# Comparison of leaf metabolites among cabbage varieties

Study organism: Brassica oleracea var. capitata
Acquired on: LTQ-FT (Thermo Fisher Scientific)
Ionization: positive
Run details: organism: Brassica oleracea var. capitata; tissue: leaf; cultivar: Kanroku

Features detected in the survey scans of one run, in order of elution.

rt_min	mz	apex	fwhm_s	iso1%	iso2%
34.21	199.029	7.2e3	16	-	-
34.24	382.029	2.4e4	28	-	-
34.24	727.329	8.7e3	40	-	-
34.24	1124.722	6.8e3	12	-	-
34.28	266.232	4.3e4	22	-	-
34.28	610.274	2.1e4	44	-	-
34.28	818.365	7.3e3	14	-	-
34.28	376.051	6.0e3	16	-	-
34.34	812.420	1.2e4	10	-	-
34.34	223.532	9.7e3	48	-	-
34.38	249.206	1.6e4	14	-	-
34.38	198.185	1.2e4	90	-	-
34.41	381.035	3.3e4	28	-	-
34.41	1102.621	1.0e4	42	-	-
34.41	540.927	8.9e3	60	-	-
34.41	378.017	5.9e3	14	-	-
34.44	608.267	1.2e4	34	-	-
34.44	1120.654	7.7e3	28	-	-
34.48	241.074	1.4e4	10	-	-
34.48	389.111	8.6e3	32	-	-
34.51	376.042	4.8e4	34	-	-
34.51	266.232	4.4e4	30	-	-
34.51	834.407	1.3e4	46	-	-
34.51	142.097	1.2e4	44	-	-
34.51	811.439	6.9e3	22	-	-
34.54	1101.765	8.3e3	14	-	-
34.58	926.468	1.9e4	8	-	-
34.58	266.227	6.9e3	68	-	-
34.61	377.046	7.1e3	20	-	-
34.64	818.412	2.4e4	58	-	-
34.64	493.116	1.7e4	28	-	-
34.64	851.547	1.5e4	36	-	-
34.64	833.500	6.9e3	18	-	-
34.64	382.019	4.9e3	18	-	-
34.68	381.035	3.1e4	8	-	-
34.68	551.351	3.0e4	30	-	-
34.68	308.000	1.9e4	20	-	-
34.68	1124.723	7.5e3	14	-	-
34.71	315.093	1.5e4	48	-	-
34.71	309.997	1.3e4	34	-	-
34.71	812.419	1.1e4	26	-	-
34.74	382.029	2.5e4	22	-	-
34.74	376.020	8.3e3	155	-	-
34.74	235.186	5.8e3	22	-	-
34.78	1120.662	7.9e3	14	-	-
34.78	611.264	7.2e3	16	-	-
34.81	469.339	1.0e4	98	-	-
34.81	1125.601	8.7e3	20	-	-
34.81	391.284	8.6e3	18	-	-
34.81	378.017	6.2e3	34	-	-
34.84	610.273	1.6e4	12	-	-
34.84	726.346	1.1e4	12	-	-
34.88	318.293	3.8e4	8	-	-
34.88	381.035	3.3e4	12	-	-
34.88	309.997	1.2e4	14	-	-
34.88	609.235	9.8e3	88	-	-
34.91	228.196	3.5e4	14	-	-
34.91	541.281	2.6e4	48	-	-
34.91	469.363	6.2e3	22	-	-
34.94	380.038	1.9e4	38	-	-
34.97	382.029	2.2e4	10	-	-
35.04	540.604	1.4e4	56	-	-
35.04	608.267	1.2e4	24	-	-
35.04	1101.736	1.1e4	26	-	-
35.04	236.177	1.0e4	44	-	-
35.04	811.903	8.7e3	16	-	-
35.04	609.319	4.9e3	8	-	-
35.10	308.000	2.2e4	14	-	-
35.10	382.029	2.1e4	18	-	-
35.17	309.997	1.5e4	10	-	-
35.17	249.206	1.5e4	12	-	-
35.17	223.533	8.4e3	20	-	-
35.21	611.263	7.1e3	28	-	-
35.21	559.341	6.9e3	28	-	-
35.24	811.919	3.8e4	88	-	-
35.24	308.000	2.2e4	8	-	-
35.24	315.093	1.8e4	20	-	-
35.27	381.035	3.3e4	14	-	-
35.27	343.265	6.4e3	16	-	-
35.31	309.997	1.8e4	8	-	-
35.31	1102.739	9.4e3	22	-	-
35.31	1118.793	8.2e3	22	-	-
35.34	834.408	7.4e3	42	-	-
35.38	1119.768	1.0e4	54	-	-
35.41	811.400	2.5e4	46	-	-
35.41	143.118	9.0e3	18	-	-
35.44	309.997	1.9e4	14	-	-
35.44	631.397	1.0e4	64	-	-
35.44	810.846	6.6e3	20	-	-
35.47	641.270	1.5e4	34	-	-
35.47	1124.723	9.7e3	77	-	-
35.51	377.046	9.1e3	44	-	-
35.51	1125.606	7.7e3	14	-	-
35.54	378.018	9.1e3	75	-	-
35.54	834.504	7.8e3	28	-	-
35.57	249.206	1.8e4	24	-	-
35.57	223.529	1.2e4	40	-	-
35.61	495.114	1.6e4	68	-	-
35.61	725.494	1.0e4	18	-	-
35.61	224.185	1.0e4	22	-	-
